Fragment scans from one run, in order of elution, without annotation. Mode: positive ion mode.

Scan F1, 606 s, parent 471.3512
# Mass|Abundance
107.0842|123
123.0791|95
133.1006|97
147.1150|141
161.1338|168
164.1517|119
165.0927|288
165.1322|93
167.0869|92
174.1409|143
179.1445|99
187.1494|148
199.1521|124
203.0970|109
203.1434|96
205.1229|200
205.1608|123
207.1786|136
211.1178|100
218.1663|96
219.1812|139
223.1742|117
235.1667|99
253.1970|96
273.1266|115
281.2354|99
321.2852|112
324.2818|93
346.1923|115
401.3235|95
408.3345|116
413.2124|156
453.2354|104
469.1489|99
469.3257|124
471.3503|999

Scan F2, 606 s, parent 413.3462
# Mass|Abundance
109.1027|67
111.1139|37
116.0764|34
121.1015|33
123.0819|53
123.1177|40
131.0860|42
135.0833|49
147.1172|35
149.0984|100
151.0779|999
152.0798|158
155.1571|60
159.1182|55
161.1309|49
163.0715|46
163.1093|44
165.0931|40
173.1013|48
175.1470|42
176.0814|48
177.0907|136
191.1094|380
192.1132|58
201.1697|34
205.1244|85
219.1385|47
231.1402|32
245.1882|32
275.1486|35
315.2606|33
333.2670|41
355.2321|30
411.2536|33
413.3427|32

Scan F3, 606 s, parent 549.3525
# Mass|Abundance
180.1028|151
229.1710|48
257.1679|999
258.1702|195

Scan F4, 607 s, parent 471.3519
# Mass|Abundance
107.0845|212
109.1077|168
121.0997|165
123.1210|107
135.0859|132
135.1163|360
137.1297|105
147.1167|280
149.1010|161
153.0961|117
161.1348|191
165.0952|308
173.1391|156
175.1503|131
177.1616|143
182.8914|116
187.1535|303
189.1648|365
190.1768|111
192.1344|146
201.1301|135
201.1690|165
203.1833|152
209.1367|105
213.1648|161
215.1364|189
231.1673|111
234.1612|110
251.1253|164
261.1737|107
285.2255|128
323.2877|108
339.2499|114
389.3289|123
453.3302|111
471.3519|999

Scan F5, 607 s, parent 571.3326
# Mass|Abundance
104.9527|120
127.0156|127
128.0549|117
133.0883|110
133.1064|113
139.0818|110
140.0692|163
148.0763|174
149.1338|221
155.0742|402
163.1535|141
173.0841|113
174.1358|149
181.1054|118
193.1180|123
202.0846|999
215.1441|123
247.2068|127
275.1714|146
277.1079|121
279.1372|162
283.1868|159
289.2581|155
315.1706|680
316.1792|208
319.2339|214
327.1728|207
328.1745|154
351.2012|191
409.6815|112
537.2385|123
551.2615|117
569.2742|141
569.3646|260
569.4565|112
571.3322|200

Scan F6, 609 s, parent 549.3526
# Mass|Abundance
108.0811|33
120.0808|42
121.0678|31
126.0949|35
168.1089|32
180.1043|229
209.0705|30
229.1750|64
257.1683|999
258.1718|173
274.1823|31
317.2500|31
319.2253|39
359.2824|32
508.2528|31
509.2585|68
525.2976|126
547.3614|53

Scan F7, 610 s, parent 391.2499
# Mass|Abundance
107.0842|177
117.0720|156
120.8377|133
121.1013|154
135.0841|146
135.1169|206
147.1227|280
149.0335|230
155.1049|133
159.1169|204
161.1380|198
163.1558|217
167.0430|161
169.1382|156
173.1305|209
175.1500|302
177.0936|181
179.1097|154
183.1158|183
192.1010|136
205.1610|183
213.1622|217
215.1750|227
226.0451|186
235.1765|167
242.1595|142
259.0743|136
259.1833|144
267.1541|136
273.1985|156
287.2778|146
331.2232|211
332.2273|213
357.2839|200
357.3687|144
391.2498|999

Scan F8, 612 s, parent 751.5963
# Mass|Abundance
135.1184|67
147.1191|48
149.1336|31
161.1343|63
175.1495|41
207.1403|34
229.1604|33
321.2613|45
339.2726|283
340.2759|81
357.2838|999
358.2863|258
359.2939|53
375.2948|225
376.2972|63

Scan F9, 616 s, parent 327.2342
# Mass|Abundance
53.9850|87
93.0729|93
105.0687|102
108.0851|89
111.0513|100
119.0917|92
123.1275|95
129.0690|97
133.1016|90
135.0534|97
136.9356|105
139.1098|97
142.0297|87
147.1203|236
149.1283|107
162.1748|99
172.0383|99
182.0856|89
189.1154|87
197.1397|93
203.1320|89
213.1637|99
217.1674|89
218.1339|96
227.1890|87
236.1684|103
239.1311|178
242.1071|105
248.8966|100
257.1452|165
275.1584|249
276.1706|140
293.1635|119
325.1628|90
325.2168|216
327.2324|999

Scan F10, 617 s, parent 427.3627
# Mass|Abundance
95.0854|35
109.1026|45
137.0971|73
149.0977|336
150.1013|32
151.0777|85
163.0725|52
165.0930|999
166.0959|136
177.0965|49
191.1095|59
205.1242|170
206.1289|36

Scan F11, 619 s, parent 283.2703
# Mass|Abundance
91.0562|254
93.0717|387
94.0756|65
95.0874|561
97.0666|331
97.1030|296
105.0711|140
107.0875|951
108.0895|104
109.1033|351
110.1068|72
111.0821|341
111.1184|206
121.1027|881
122.1074|86
123.1180|172
125.0978|257
125.1337|65
135.1186|999
136.1225|129
137.1345|67
139.1141|374
149.1351|980
150.1380|157
151.1490|77
153.1294|282
163.1506|568
164.1527|80
167.1447|219
177.1664|349
181.1592|99
191.1814|192
195.1763|84
205.1957|80
247.2462|235
265.2572|90

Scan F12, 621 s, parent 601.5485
# Mass|Abundance
97.1028|44
107.0877|39
109.1030|65
111.0823|48
111.1185|47
121.1033|87
123.1185|41
125.0982|90
129.0929|40
135.1187|168
139.1138|145
143.1085|69
149.1346|184
151.1499|39
153.1295|170
157.1243|72
163.1504|165
167.1452|153
171.1399|94
177.1660|137
181.1611|126
185.1556|88
191.1820|95
195.1766|104
199.1718|95
205.1974|39
209.1928|87
213.1876|94
223.2080|46
227.2030|69
247.2459|683
248.2488|115
265.2573|999
266.2597|167
283.2687|966
284.2706|198

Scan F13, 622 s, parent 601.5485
# Mass|Abundance
95.0873|35
97.1025|36
109.1027|48
111.0823|43
111.1185|55
121.1027|83
123.1189|46
125.0979|81
129.0928|41
135.1186|148
137.1342|36
139.1135|133
143.1087|62
149.1344|166
153.1292|149
157.1240|81
163.1500|145
165.1651|34
167.1451|132
171.1397|82
177.1660|122
181.1606|118
185.1560|80
191.1820|87
195.1765|107
199.1716|89
205.1977|35
209.1921|84
213.1873|80
227.2035|65
247.2455|524
248.2484|111
265.2567|897
266.2593|160
283.2679|999
284.2706|172

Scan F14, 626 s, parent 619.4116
# Mass|Abundance
121.0997|21
180.1024|26
266.2500|20
301.1594|32
319.2281|205
320.2335|89
321.2414|61
323.2605|626
339.2254|19
464.2405|21
476.0082|19
540.0192|31
561.4071|82
562.4174|26
619.4109|999

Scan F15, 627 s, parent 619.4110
# Mass|Abundance
117.0734|32
135.1134|30
163.1516|29
173.0939|26
180.1020|28
202.0814|26
301.1588|27
303.2360|31
317.2105|31
319.2288|271
320.2294|61
321.2425|116
322.2568|52
323.2579|845
324.2643|41
325.2146|29
327.2305|52
351.9522|27
540.0148|55
561.4067|107
617.4014|34
619.4103|999

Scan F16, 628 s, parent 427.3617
# Mass|Abundance
137.0974|88
149.0968|45
151.0774|46
163.1134|30
165.0929|999
166.0954|180
177.0919|44
179.1082|46
191.1084|44
205.1231|108
339.2220|51

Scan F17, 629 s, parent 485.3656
# Mass|Abundance
105.0676|22
121.0977|22
131.0878|28
146.1020|23
158.0947|23
159.0834|22
159.1103|26
161.1394|28
165.0912|29
181.1344|27
184.0810|24
187.1140|23
188.0777|34
191.1818|61
201.1562|22
203.1091|24
219.1348|23
219.2035|24
225.0663|26
229.7906|24
236.1711|23
256.1421|22
271.1619|28
299.1616|25
315.2321|34
319.2412|28
321.2798|191
322.2792|39
357.2402|44
360.1620|23
366.1470|24
441.9517|24
445.4899|23
482.3803|25
483.3411|23
485.3661|999

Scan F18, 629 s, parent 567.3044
# Mass|Abundance
435.2664|6
479.2448|15
480.2618|6
493.2690|5
507.2809|8
508.2870|35
509.2927|15
510.3038|6
538.2625|7
549.2822|10
552.2775|6
553.2874|5
565.3663|7
565.5464|5
567.3038|999

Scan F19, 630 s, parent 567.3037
# Mass|Abundance
388.2112|7
449.2780|7
479.2517|10
480.2461|8
494.2704|9
507.2776|7
508.2877|41
509.2921|15
538.2642|12
539.2770|10
549.2939|14
552.2887|10
567.3036|999

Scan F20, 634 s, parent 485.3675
# Mass|Abundance
121.1052|13
131.0898|15
132.0718|13
133.1013|25
136.0927|15
145.1042|26
151.9306|14
161.1351|17
166.0890|13
175.1482|15
182.1207|14
185.1321|24
187.0718|25
187.1183|19
190.1331|18
199.9997|14
201.0835|16
202.1193|14
202.1702|13
206.2520|13
227.1037|19
249.1823|14
252.2574|16
267.1514|15
270.9008|13
277.2102|17
281.1246|14
303.2435|14
315.1763|14
321.2791|170
322.2863|30
327.2274|13
395.2604|14
429.3359|16
483.3343|34
485.3675|999

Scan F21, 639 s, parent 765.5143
# Mass|Abundance
151.0729|128
173.0931|99
203.1021|98
249.0816|106
321.2406|191
322.2481|98
328.1630|130
355.2185|104
357.2862|138
361.2838|93
390.2329|92
395.2514|152
395.2837|147
420.6768|96
425.2791|92
446.3491|92
457.2940|96
464.3317|117
467.3246|118
467.3474|146
468.3105|141
469.2106|132
469.2516|141
469.2816|102
469.3386|177
471.3567|239
486.3636|120
622.4217|457
623.4265|268
640.4280|949
641.4345|307
642.4519|122
747.5023|515
748.5007|263
749.4556|99
765.5125|999

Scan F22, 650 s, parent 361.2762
# Mass|Abundance
98.9765|133
105.0360|83
106.0796|69
107.0543|75
107.0851|70
107.1077|73
115.9542|76
119.0860|145
123.1159|70
135.0949|76
135.1186|126
137.0984|69
138.0800|74
143.0811|77
143.8309|70
149.0578|70
149.1342|71
157.0705|71
161.0098|71
161.1345|95
163.1543|74
165.1051|76
171.1268|75
175.1521|74
176.0714|71
187.0190|78
189.1210|88
189.1699|131
190.1335|83
244.1370|101
245.2332|104
299.2648|107
313.1281|70
321.2397|123
343.1731|89
361.2751|999

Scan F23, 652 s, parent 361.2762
# Mass|Abundance
62.9658|74
96.0843|89
98.9761|334
108.0870|119
111.0184|66
124.0864|66
133.0976|74
147.0863|76
155.1134|84
156.0196|70
161.1366|113
163.0744|68
168.1147|68
169.1176|79
171.1217|75
179.1202|76
179.1761|103
189.1241|76
195.1461|94
195.1656|80
198.1292|103
208.1487|77
209.1534|101
215.1833|66
217.1570|68
232.2681|92
245.0975|65
259.2085|72
286.0915|72
299.2665|87
318.2214|121
321.2694|68
338.2124|67
356.2250|79
359.2311|70
361.2738|999

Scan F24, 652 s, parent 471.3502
# Mass|Abundance
109.1045|42
119.0828|23
120.0848|33
122.1016|23
131.0910|28
133.0961|27
144.0717|26
149.0981|46
157.0996|30
161.1232|26
162.8181|33
167.0352|25
173.0496|51
173.1415|26
175.1467|24
185.1337|34
199.1027|25
212.0496|23
215.1552|24
218.9681|23
227.1377|23
230.2217|28
231.1395|25
233.1141|26
237.1779|35
279.1709|23
279.2273|26
290.1945|25
296.2600|24
313.2197|23
321.2848|161
348.3882|26
352.3508|28
360.7130|25
469.3321|31
471.3483|999

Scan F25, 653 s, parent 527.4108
# Mass|Abundance
49.0543|76
98.9763|201
114.1100|85
116.0719|87
117.0772|80
133.0849|167
135.1190|110
140.0654|77
157.0666|95
165.1651|95
171.1201|87
178.1187|87
189.1251|494
189.1937|123
189.2244|82
191.1143|88
193.8488|87
198.1276|999
198.1643|78
199.1345|110
201.1309|93
211.1450|79
230.0921|78
243.1842|84
247.2525|80
251.2130|108
267.1930|82
278.2284|107
321.2243|115
347.2650|78
358.2675|741
358.3762|94
358.7673|352
377.2433|190
378.2467|134
395.2493|93

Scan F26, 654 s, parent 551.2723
# Mass|Abundance
408.2346|22
421.2325|24
422.2487|16
423.2577|35
435.2230|30
436.2319|31
449.2385|14
450.2514|24
451.2563|89
452.2578|22
463.2195|25
477.2362|16
494.2343|19
495.2811|121
496.2845|50
497.2869|13
507.2433|16
508.2487|43
509.2563|17
522.2643|32
523.2773|440
524.2807|157
525.2844|39
533.2517|16
535.2429|24
536.2501|61
537.2463|27
551.2726|999

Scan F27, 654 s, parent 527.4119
# Mass|Abundance
98.9741|275
107.0878|97
121.0715|100
123.0798|98
126.0627|98
129.1004|117
133.0876|212
135.1179|97
147.1129|110
151.1447|157
154.0497|98
159.1178|107
177.1199|110
177.1648|107
179.0765|100
181.1264|101
189.1251|763
197.1339|146
198.1295|999
205.1596|107
208.1342|98
217.2186|123
260.1759|118
261.1451|130
267.2133|106
277.1917|155
291.2011|103
321.3028|101
335.2336|203
358.2615|385
358.7664|310
358.8129|110
358.8430|144
359.2704|135
377.2390|115
471.3551|106

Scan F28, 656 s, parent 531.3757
# Mass|Abundance
51.9454|124
52.9111|139
100.0982|146
120.0806|155
125.1427|141
133.1022|139
150.0690|124
150.1030|124
163.1445|126
165.1728|174
166.1860|148
175.1507|191
177.1411|157
178.0948|128
198.1986|163
198.8484|128
242.1655|176
244.1866|128
277.2182|150
288.1428|128
289.1424|141
309.1313|124
321.2462|235
330.1385|126
339.2349|137
381.2555|165
425.9155|128
433.1785|124
460.5085|135
473.3251|707
474.3361|259
515.3663|155
528.4222|128
529.3500|701
529.5385|137
531.3748|999

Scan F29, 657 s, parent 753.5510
# Mass|Abundance
164.0838|33
165.0945|128
181.1078|40
217.1240|49
229.1525|38
317.1690|44
321.2411|93
322.2469|39
328.1562|54
329.2544|34
343.2146|35
363.2933|41
377.2408|63
451.2962|57
452.3019|42
455.3204|58
457.3306|75
485.3455|43
532.4066|41
545.3724|39
592.4447|999
593.4427|456
593.5350|39
594.4543|132
595.4521|46
596.6345|34
608.4518|44
610.4507|263
611.4634|117
612.4565|64
626.4517|51
717.5283|84
718.5244|74
719.5158|40
736.5417|47
751.5353|41

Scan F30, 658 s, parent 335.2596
# Mass|Abundance
88.8905|121
96.0911|111
99.9810|99
104.0422|109
109.1001|102
113.0594|102
115.0580|106
116.0613|99
121.1063|124
127.0803|104
137.1313|193
140.0749|102
140.1125|101
145.1091|121
147.0913|111
147.1216|101
148.8613|126
149.0980|999
150.0764|99
150.1003|153
151.1497|101
152.1141|124
157.1069|102
164.2036|102
171.1217|139
173.1260|112
176.9879|116
177.1008|121
187.1495|102
209.1277|101
233.2479|99
261.2385|133
293.0768|121
293.1584|104
297.2362|114
308.1383|102

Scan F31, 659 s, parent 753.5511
# Mass|Abundance
126.0955|58
141.0246|37
161.1335|40
165.0956|92
166.0886|42
205.1182|41
321.2415|44
328.1570|116
357.2836|38
371.0743|41
410.4053|38
425.3487|74
428.1052|42
431.3563|39
451.2726|37
453.2961|45
455.3777|49
457.3412|82
575.4083|42
592.4416|999
593.4476|422
594.4489|95
608.4354|63
609.4374|51
610.4521|207
611.4565|67
612.4619|40
628.4752|44
715.4998|39
717.5250|112
718.5342|47
718.6599|46
719.5278|45
734.5446|38
735.5445|39
751.5516|39

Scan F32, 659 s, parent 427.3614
# Mass|Abundance
119.0886|146
121.0990|149
133.1062|125
135.0788|98
135.1145|80
137.0938|126
143.0817|90
145.1020|142
149.0970|268
149.1361|159
151.0768|799
165.0925|999
166.0968|188
169.0219|149
169.1021|80
171.0834|81
171.1199|128
175.1498|107
177.0977|161
189.0917|107
189.1645|177
191.1043|97
195.1463|91
205.1234|164
228.1816|85
231.1367|86
233.1143|85
245.1662|85
247.1715|86
261.1901|81
267.1802|80
302.1674|98
311.1865|94
353.1875|84
364.4226|82
413.3392|82

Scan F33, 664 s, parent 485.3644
# Mass|Abundance
98.1095|121
109.1011|165
133.0808|116
135.1174|106
138.0683|108
145.1009|170
147.1192|202
149.0945|119
150.1030|108
151.0781|219
153.1306|122
157.1015|111
161.0223|106
161.1021|289
165.1026|134
169.0322|111
172.0406|113
179.1853|111
186.0930|122
187.0396|149
196.1455|122
199.1469|111
245.1504|111
284.1719|108
321.2738|214
322.2799|181
343.2392|147
363.2469|108
368.2802|122
381.7020|111
442.3238|173
472.8192|109
482.3807|144
483.3531|132
483.3881|109
485.3614|999

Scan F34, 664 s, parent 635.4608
# Mass|Abundance
321.2428|999
322.2443|142
335.1342|31
335.2200|32
335.2566|59
337.2119|70
338.2104|40
339.2914|53
355.2182|135
373.2350|47
633.4231|49

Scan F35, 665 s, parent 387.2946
# Mass|Abundance
91.0557|96
99.0292|100
109.0987|112
110.9745|105
135.0855|109
137.1346|106
139.0815|97
143.0928|99
151.0766|606
159.1246|103
161.0627|117
163.0757|152
163.1133|200
167.0583|115
173.0947|135
175.0336|99
175.1100|140
176.0839|109
176.1188|99
177.0943|399
179.1203|105
189.1014|117
189.1273|169
191.0060|97
191.1082|999
192.1114|459
205.1243|390
206.0888|96
206.1299|97
234.1259|120
248.2037|111
302.1272|103
326.1812|128
342.3008|114
369.1963|115
385.2694|181

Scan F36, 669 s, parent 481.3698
# Mass|Abundance
95.0867|135
96.0891|123
107.0893|199
119.1133|97
121.1001|100
123.1222|129
137.0635|142
139.1073|98
149.0995|133
150.0976|103
151.1134|105
151.1449|111
159.1222|186
163.0781|101
163.1431|105
165.0908|338
167.0611|100
167.1022|136
179.9647|105
205.1191|152
207.1719|107
227.1330|105
299.1584|101
301.2145|103
317.2477|151
319.0729|101
344.2318|127
345.2605|98
357.2335|101
393.7967|105
398.3071|122
451.3580|173
464.3944|110
478.4509|107
479.3219|113
481.3673|999

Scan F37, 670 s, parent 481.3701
# Mass|Abundance
75.0940|87
95.8623|86
119.0801|91
121.1032|118
123.0876|88
145.1042|97
147.0477|82
147.1207|125
149.0965|195
153.0814|82
163.1499|88
165.0903|221
166.0964|118
166.1270|80
167.1431|80
187.1449|96
190.0894|85
203.1912|83
221.1915|89
223.1410|86
231.1878|122
265.2178|82
291.1230|80
291.7406|108
295.1900|80
311.2878|102
318.2507|121
319.2599|149
325.1826|87
327.2576|85
340.2516|96
367.3036|111
461.2935|89
479.3218|143
479.3702|91
481.3724|999

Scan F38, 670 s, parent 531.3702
# Mass|Abundance
91.0548|118
108.0788|113
117.0784|110
117.9209|115
126.0738|139
133.1014|110
135.1199|111
140.0717|176
145.0850|129
149.1329|115
151.0738|212
157.8498|113
161.1377|266
179.1042|110
196.0956|110
204.1358|110
209.1302|132
225.1122|117
233.1171|115
256.1293|118
257.1515|129
260.1739|122
291.1671|135
303.2218|115
305.1720|144
311.1910|168
321.2461|130
331.2155|212
454.4117|118
462.3657|137
473.3326|173
515.3642|159
523.2174|118
529.2639|123
529.3585|295
531.3709|999

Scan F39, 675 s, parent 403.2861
# Mass|Abundance
103.0590|39
107.0870|47
109.0666|61
123.1221|40
135.9740|38
145.1005|51
149.1303|96
150.0661|78
151.0770|999
152.0815|105
163.1141|58
175.0899|41
177.0895|139
177.1224|40
184.0592|40
187.1148|41
191.1073|213
199.1593|41
205.1243|123
217.1177|45
233.9887|45
238.2220|41
247.2231|39
248.2065|39
259.2210|47
267.1648|87
285.1717|91
303.1880|135
333.1208|43
358.2857|65
361.2187|44
375.2397|42
386.2866|45
387.2921|116
401.2959|40
403.2823|74

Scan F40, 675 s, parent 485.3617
# Mass|Abundance
110.0987|18
121.1042|29
133.0964|24
135.1207|27
137.1005|17
147.0838|31
149.1319|27
161.1382|24
165.1368|17
166.0950|21
167.1018|28
180.1044|29
187.0376|24
187.1454|27
195.1709|19
213.1594|24
219.1444|22
262.1587|19
263.1611|26
303.2250|19
305.2151|18
315.1807|19
317.2745|18
320.2559|18
321.2790|41
322.2832|23
337.2779|17
364.1335|18
392.2944|18
418.9777|18
441.3121|21
482.3245|22
482.3899|17
482.4889|19
483.3438|59
485.3641|999

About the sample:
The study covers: Homo sapiens, Rattus norvegicus
Instrument: maXis
Preparation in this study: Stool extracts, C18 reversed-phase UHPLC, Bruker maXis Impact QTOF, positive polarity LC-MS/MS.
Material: stool
Method: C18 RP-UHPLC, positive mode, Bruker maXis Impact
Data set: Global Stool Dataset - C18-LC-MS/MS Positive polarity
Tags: Stool
